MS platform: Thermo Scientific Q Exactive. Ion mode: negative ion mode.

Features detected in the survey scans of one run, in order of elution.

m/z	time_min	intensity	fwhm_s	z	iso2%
209.030	9.36	3.2e4	6	-	-
630.817	9.36	2.9e4	5	-	-
282.962	9.37	1.5e5	8	-	-
410.563	9.37	9.4e4	5	-	-
196.807	9.37	5.9e4	5	-	-
220.943	9.37	5.3e4	14	-	-
99.007	9.37	4.5e4	4	-	-
383.949	9.37	4.4e4	9	-	-
225.004	9.37	4.0e4	17	-	-
298.989	9.37	3.8e4	3	-	-
334.879	9.38	2.4e5	28	-	-
97.974	9.38	2.1e5	16	-	-
174.988	9.38	1.3e5	7	-	-
254.959	9.38	1.1e5	35	-	-
186.965	9.38	7.2e4	17	-	-
118.999	9.38	4.2e4	8	-	-
163.025	9.38	4.0e4	12	-	-
177.940	9.38	3.6e4	13	-	-
201.936	9.38	3.6e4	3	-	-
188.905	9.38	3.1e4	50	-	-
140.977	9.39	2.0e5	12	-	-
156.998	9.39	8.0e4	9	-	-
132.946	9.39	5.8e4	14	-	-
138.980	9.39	5.5e4	13	-	-
232.902	9.39	5.5e4	16	-	-
97.976	9.39	5.1e4	14	-	-
293.958	9.39	4.7e4	6	-	-
196.984	9.39	4.6e4	16	-	-
196.933	9.39	3.9e4	17	-	-
190.935	9.39	3.3e4	18	-	-
202.932	9.40	1.1e5	13	-	-
644.907	9.40	6.4e4	18	-	-
278.949	9.40	6.2e4	10	-	-
116.983	9.40	5.8e4	13	-	-
290.948	9.40	3.3e4	8	-	-
804.789	9.40	3.2e4	6	-	-
218.932	9.40	3.0e4	7	-	-
488.877	9.41	3.6e5	13	-	-
414.846	9.41	1.6e5	7	-	-
289.010	9.41	1.2e5	5	-	-
198.983	9.41	6.5e4	12	-	-
403.998	9.41	6.3e4	6	-	-
684.830	9.41	5.8e4	10	-	-
139.980	9.41	5.1e4	20	-	-
397.889	9.41	4.4e4	10	-	-
742.883	9.41	4.0e4	11	-	-
296.056	9.41	3.6e4	5	-	-
236.948	9.41	3.5e4	3	-	-
586.854	9.42	2.0e5	7	-	-
178.940	9.42	1.8e5	13	-	-
510.858	9.42	1.7e5	15	-	-
296.982	9.42	1.5e5	16	-	-
236.903	9.42	1.3e5	48	-	-
610.799	9.42	1.2e5	13	-	-
608.835	9.42	8.6e4	14	-	-
362.050	9.42	7.5e4	6	-	-
294.871	9.42	7.3e4	9	-	-
300.909	9.42	5.5e4	12	-	-
706.812	9.42	4.3e4	13	-	-
378.886	9.42	3.4e4	5	-	-
163.040	9.42	2.9e4	5	-	-
398.886	9.43	1.6e5	14	-	-
500.971	9.43	5.1e4	8	-	-
423.161	9.43	4.4e4	31	-	-
392.904	9.43	4.1e4	6	-	-
360.876	9.44	3.3e4	7	-	-
512.822	9.45	2.2e5	12	-	-
177.012	9.45	1.4e5	9	-	-
280.909	9.45	7.0e4	12	-	-
296.895	9.45	4.2e4	8	-	-
195.033	9.46	2.7e5	9	-	-
496.863	9.46	1.1e5	13	-	-
79.963	9.46	8.1e4	15	-	-
265.042	9.46	6.6e4	9	-	-
458.853	9.46	6.3e4	21	-	-
175.946	9.46	6.2e4	29	-	-
114.020	9.46	5.1e4	13	-	-
156.936	9.46	3.9e4	6	-	-
546.930	9.46	3.9e4	6	-	-
293.083	9.46	3.7e4	13	-	-
140.963	9.47	1.7e5	16	-	-
194.859	9.48	2.2e5	6	-	-
79.957	9.48	6.4e4	31	-	-
78.951	9.48	5.7e4	6	-	-
78.967	9.48	5.1e4	6	-	-
295.986	9.48	3.9e4	10	-	-
196.073	9.48	3.6e4	19	-	-
95.952	9.48	3.1e4	3	-	-
330.879	9.49	3.6e4	20	-	-
274.904	9.49	3.0e4	5	-	-
425.080	9.50	9.0e4	12	-	-
176.860	9.51	9.6e4	5	-	-
495.866	9.51	3.5e4	4	-	-
140.963	9.52	1.5e5	6	-	-
156.998	9.52	7.5e4	2	-	-
432.856	9.52	3.9e4	8	-	-
195.032	9.53	1.3e5	5	-	-
180.033	9.53	4.2e4	33	-	-
248.973	9.53	3.8e4	5	-	-
326.187	9.53	3.8e4	13	-	-
122.966	9.54	3.6e4	13	-	-
297.153	9.55	1.0e5	76	1	-
409.145	9.55	6.1e4	23	-	-
98.964	9.55	5.5e4	14	-	-
179.976	9.55	4.5e4	16	-	-
289.115	9.55	4.4e4	6	-	-
128.045	9.55	4.1e4	228	-	-
339.200	9.55	3.8e4	6	-	-
98.956	9.56	2.3e5	16	-	-
99.007	9.57	6.2e4	5	-	-
211.001	9.57	4.2e4	12	-	-
176.861	9.59	4.6e4	8	-	-
97.959	9.60	4.9e4	22	-	-
83.049	9.61	3.5e4	6	-	-
140.964	9.62	1.7e5	8	-	-
194.860	9.62	8.7e4	9	-	-
83.001	9.62	3.4e4	9	-	-
156.998	9.64	8.3e4	8	-	-
99.047	9.64	3.9e4	91	-	-
339.200	9.64	3.1e4	34	-	-
194.927	9.65	9.0e4	11	-	-
196.885	9.65	4.9e4	11	-	-
114.020	9.66	4.5e4	9	-	-
582.036	9.67	2.3e5	6	1	-
113.024	9.67	1.1e5	11	-	-
292.020	9.67	8.5e4	4	-	-
584.043	9.67	7.2e4	5	-	-
323.028	9.67	4.6e4	6	-	-
290.515	9.67	4.5e4	4	-	-
96.983	9.67	4.0e4	4	-	-
630.818	9.67	3.0e4	18	-	-
289.010	9.68	3.5e5	6	2	-
265.042	9.68	1.3e5	9	-	-
175.025	9.68	7.9e4	7	-	-
262.032	9.68	4.0e4	6	-	-
78.936	9.69	3.3e5	5	-	-
259.022	9.70	7.3e4	10	-	-
105.955	9.70	3.1e4	11	-	-
141.070	9.71	1.5e5	8	-	-
165.041	9.71	3.8e4	21	-	-
143.035	9.72	3.0e4	75	-	-
140.963	9.73	1.7e5	3	-	-
252.490	9.74	2.3e5	9	-	-
263.475	9.74	2.0e5	8	2	-
138.971	9.74	5.6e4	78	-	-
701.942	9.74	4.8e4	6	-	-
352.890	9.74	4.4e4	20	-	-
505.623	9.74	4.1e4	8	-	-
301.474	9.74	4.1e4	6	-	-
176.943	9.74	3.6e4	7	-	-
603.965	9.75	2.7e5	8	1	-
293.486	9.75	1.0e5	8	2	-
723.924	9.75	4.3e4	11	-	-
238.981	9.75	3.3e4	17	-	-
264.474	9.75	3.1e4	5	-	-
312.464	9.75	7.8e4	10	2	-
83.049	9.75	3.3e4	7	-	-
506.357	9.75	3.3e4	6	-	-
252.992	9.77	3.2e4	10	-	-
527.970	9.78	1.9e5	9	1	-
625.947	9.78	9.0e4	10	-	-
587.979	9.78	7.2e4	10	-	-
243.010	9.78	3.6e4	350	-	-
506.351	9.78	3.6e4	10	-	-
279.022	9.79	5.8e4	8	-	-
159.939	9.79	5.2e4	25	-	-
105.955	9.79	3.0e4	16	-	-
114.934	9.80	4.4e4	34	-	-
140.963	9.82	1.9e5	14	-	-
156.998	9.82	8.0e4	10	-	-
274.872	9.82	7.6e4	17	-	-
372.927	9.82	4.7e4	6	-	-
78.936	9.83	2.2e5	5	-	-
370.978	9.83	1.4e5	8	-	-
402.011	9.83	1.2e5	9	-	-
378.886	9.83	3.2e4	22	-	-
276.012	9.83	3.0e4	7	-	-
140.962	9.84	7.8e4	4	-	-
141.071	9.85	1.8e5	3	-	-
83.049	9.85	4.6e4	54	-	-
156.998	9.86	8.3e4	4	-	-
136.892	9.86	3.9e4	30	-	-
78.936	9.87	1.8e5	5	-	-
140.964	9.87	1.6e5	5	-	-
434.864	9.88	5.6e4	24	-	-
314.880	9.88	5.0e4	24	-	-
164.021	9.89	5.7e4	23	-	-
135.051	9.89	3.9e4	31	-	-
96.938	9.90	9.3e4	5	-	-
78.981	9.92	1.6e5	12	-	-
156.998	9.92	8.5e4	7	-	-
192.911	9.92	3.3e4	31	-	-
95.976	9.96	4.5e4	41	-	-
83.001	9.96	4.1e4	20	-	-
97.000	9.98	3.5e5	6	-	-
195.906	9.98	8.6e4	27	-	-
105.955	9.98	3.3e4	5	-	-
141.071	9.99	1.9e5	10	-	-
236.953	10.00	3.5e4	35	-	-
234.914	10.01	4.2e4	34	-	-
140.963	10.02	1.9e5	9	-	-
294.993	10.02	1.2e5	25	-	-
475.989	10.02	6.3e4	18	-	-
205.035	10.02	3.6e4	50	-	-
378.012	10.03	1.0e5	19	-	-
497.971	10.03	4.8e4	9	-	-
96.939	10.04	3.2e5	7	-	-
652.171	10.04	3.2e4	9	-	-
114.020	10.05	5.1e4	28	-	-
159.965	10.06	3.0e5	36	-	-
96.939	10.07	3.1e5	4	-	-
442.017	10.07	9.8e4	12	-	-
252.924	10.07	5.5e4	34	-	-
362.039	10.07	4.8e4	29	-	-
97.000	10.09	3.1e5	5	-	-
122.985	10.10	1.7e5	26	-	-
194.030	10.10	1.3e5	56	-	-
324.083	10.10	5.3e4	24	-	-
167.974	10.11	3.4e4	7	-	-
156.998	10.12	8.4e4	7	-	-
425.146	10.12	3.2e4	16	-	-
97.000	10.13	2.8e5	6	-	-
259.022	10.13	6.0e4	9	-	-
242.200	10.13	4.5e4	21	-	-
168.113	10.13	3.7e4	21	-	-
240.977	10.14	3.7e4	9	-	-
387.117	10.15	3.1e4	13	-	-
156.998	10.17	7.2e4	4	-	-
173.009	10.17	4.5e4	33	-	-
141.070	10.18	1.9e5	12	-	-
105.955	10.18	3.3e4	4	-	-
140.964	10.20	1.6e5	6	-	-
402.995	10.20	1.5e5	10	-	-
78.937	10.20	1.0e5	7	-	-
399.994	10.20	5.2e4	25	-	-
96.939	10.21	2.5e5	7	-	-
179.038	10.22	1.7e5	63	-	-
156.998	10.22	7.9e4	4	-	-
213.086	10.22	3.7e4	28	-	-
242.202	10.23	3.1e4	4	-	-
97.000	10.25	2.1e5	22	-	-
105.955	10.25	3.2e4	5	-	-
165.041	10.25	3.0e4	140	-	-
140.963	10.31	1.8e5	3	-	-
154.940	10.31	2.9e4	68	-	-
156.998	10.33	8.5e4	7	-	-
96.939	10.34	1.7e5	15	-	-
83.001	10.35	4.5e4	35	-	-
140.963	10.36	1.9e5	5	-	-
141.070	10.37	1.9e5	7	-	-
173.104	10.37	8.0e4	26	-	-
96.960	10.38	2.8e5	6	-	-
156.998	10.44	8.5e4	15	-	-
652.171	10.45	7.2e4	7	1	-
96.960	10.51	2.3e5	11	-	-
83.001	10.53	3.9e4	14	-	-
333.029	10.56	3.0e5	9	-	-
179.038	10.56	1.7e5	8	-	-
306.067	10.56	4.8e4	11	-	-
667.064	10.57	3.4e5	9	1	45
177.077	10.57	3.8e4	196	-	-
709.121	10.57	3.2e4	11	-	-
764.050	10.57	3.1e4	9	-	-
334.026	10.58	1.3e5	11	2	-
96.939	10.58	1.1e5	5	-	-
633.126	10.58	7.7e4	12	1	-
535.084	10.58	5.6e4	9	2	-
333.531	10.59	5.7e4	5	-	-
134.866	10.59	4.9e4	38	-	-
235.974	10.59	3.8e4	20	-	-
335.024	10.59	2.9e4	11	-	-
141.071	10.60	1.5e5	2	-	-
105.955	10.60	4.0e4	16	-	-
105.017	10.61	8.7e4	181	-	-
132.868	10.62	1.2e5	52	-	-
306.040	10.62	5.0e4	17	-	-
136.863	10.63	3.5e4	8	-	-
161.082	10.63	3.2e4	205	-	-
217.108	10.63	3.1e4	88	-	-
97.000	10.64	1.2e5	8	-	-
134.865	10.64	8.3e4	46	-	-
481.977	10.64	7.4e4	16	-	-
224.803	10.64	3.3e4	26	-	-
402.011	10.65	3.5e4	18	-	-
423.030	10.68	7.4e4	17	-	-
140.963	10.69	1.9e5	6	-	-
156.998	10.69	8.4e4	5	-	-
96.960	10.71	2.1e5	10	-	-
105.955	10.71	3.7e4	8	-	-
141.071	10.72	1.9e5	10	-	-
97.000	10.72	1.1e5	9	-	-
83.049	10.72	4.2e4	27	-	-
156.998	10.73	8.3e4	6	-	-
141.071	10.78	1.7e5	5	-	-
97.001	10.80	7.2e4	3	-	-
83.050	10.80	3.0e4	5	-	-
96.939	10.81	9.8e4	10	-	-
298.931	10.81	4.8e4	224	-	-
115.004	10.81	3.6e4	42	-	-
140.963	10.88	1.9e5	10	-	-
83.001	10.88	4.1e4	10	-	-
141.070	10.91	1.8e5	9	-	-
156.998	10.92	7.9e4	10	-	-
83.049	10.92	4.2e4	9	-	-
78.981	10.92	3.6e4	10	-	-
179.038	10.94	1.6e5	7	-	-
97.000	10.95	7.9e4	13	-	-
193.026	10.95	7.2e4	6	-	-
105.955	10.95	3.0e4	4	-	-
521.983	10.96	4.9e4	24	-	-
96.939	10.97	8.5e4	4	-	-
78.936	10.97	3.3e4	32	-	-
140.963	10.98	1.8e5	3	-	-
97.000	10.99	7.7e4	3	-	-
96.939	11.00	6.5e4	4	-	-
442.017	11.00	4.4e4	27	-	-
140.963	11.03	1.8e5	3	-	-
83.001	11.03	4.3e4	35	-	-
535.084	11.04	2.1e5	9	-	-
156.998	11.04	8.9e4	6	-	-
193.026	11.04	6.5e4	22	-	-
105.955	11.05	3.0e4	6	-	-
535.585	11.07	8.6e4	10	-	-
141.070	11.09	1.8e5	4	-	-
78.981	11.09	3.1e4	30	-	-
141.071	11.13	1.4e5	2	-	-
156.998	11.13	8.4e4	4	-	-
140.963	11.20	1.8e5	6	-	-
156.998	11.21	8.4e4	4	-	-
145.042	11.21	5.6e4	13	-	-
241.086	11.21	5.6e4	26	-	-
265.057	11.25	7.1e4	29	-	-
146.102	11.27	3.1e5	29	-	-
227.101	11.29	1.7e5	35	1	-
83.049	11.32	4.1e4	16	-	-
217.108	11.35	3.3e4	12	-	-
230.076	11.36	2.9e4	41	-	-
156.998	11.38	8.9e4	20	-	-
140.963	11.42	1.5e5	9	-	-
98.974	11.42	4.4e4	9	-	-
145.042	11.47	4.0e4	9	-	-
98.974	11.47	4.0e4	6	-	-
105.955	11.49	3.1e4	18	-	-
289.129	11.49	3.0e4	202	-	-
97.000	11.53	6.3e4	9	-	-
155.063	11.53	2.9e4	59	-	-
98.974	11.60	3.6e4	11	-	-
156.998	11.62	9.4e4	4	-	-
96.939	11.64	5.7e4	18	-	-
140.963	11.65	1.7e5	6	-	-
156.998	11.68	8.9e4	4	-	-
156.998	11.74	9.3e4	30	-	-
97.001	11.76	5.0e4	4	-	-
140.963	11.81	1.6e5	4	-	-
96.939	11.84	4.6e4	12	-	-
83.050	11.87	3.2e4	8	-	-
155.874	11.88	3.7e4	165	-	-
141.071	11.90	1.6e5	9	-	-
140.963	11.94	1.7e5	10	-	-
217.108	11.94	2.9e4	4	-	-
154.940	11.95	3.0e4	42	-	-
104.021	11.97	4.3e4	178	-	-
98.974	11.99	3.1e4	8	-	-
141.071	12.11	1.5e5	8	-	-
96.939	12.11	3.5e4	4	-	-
140.963	12.17	1.7e5	10	-	-
98.974	12.20	3.3e4	4	-	-
140.963	12.22	1.7e5	3	-	-
83.001	12.26	4.3e4	42	-	-
156.998	12.28	8.9e4	5	-	-
143.991	12.30	6.2e4	88	-	-
273.134	12.31	3.4e4	192	-	-
155.063	12.32	3.0e4	35	-	-
83.049	12.33	4.4e4	36	-	-
105.955	12.33	3.5e4	23	-	-
259.118	12.36	8.4e4	355	-	-
277.129	12.36	5.5e4	193	-	-
245.103	12.36	4.1e4	214	-	-
291.145	12.36	4.0e4	154	-	-
140.963	12.37	1.9e5	6	-	-
242.176	12.37	5.8e4	352	-	-
231.087	12.37	5.5e4	340	-	-
233.103	12.39	4.6e4	339	-	-
156.998	12.40	1.0e5	8	-	-
217.108	12.42	3.3e4	36	-	-
105.955	12.43	4.3e4	14	-	-
156.998	12.44	7.6e4	2	-	-
215.092	12.44	7.3e4	352	-	-
180.923	12.45	4.0e4	118	-	-
140.963	12.47	1.9e5	4	-	-
115.004	12.50	4.1e4	29	-	-
141.071	12.55	1.6e5	4	-	-
146.966	12.56	2.6e5	130	-	-
156.998	12.57	8.2e4	7	-	-
282.958	12.58	8.7e4	104	-	-
260.976	12.59	8.2e4	299	-	-
234.976	12.59	6.7e4	92	-	-
115.004	12.60	4.6e4	9	-	-
202.029	12.61	3.0e4	41	-	-
217.108	12.62	3.2e4	9	-	-
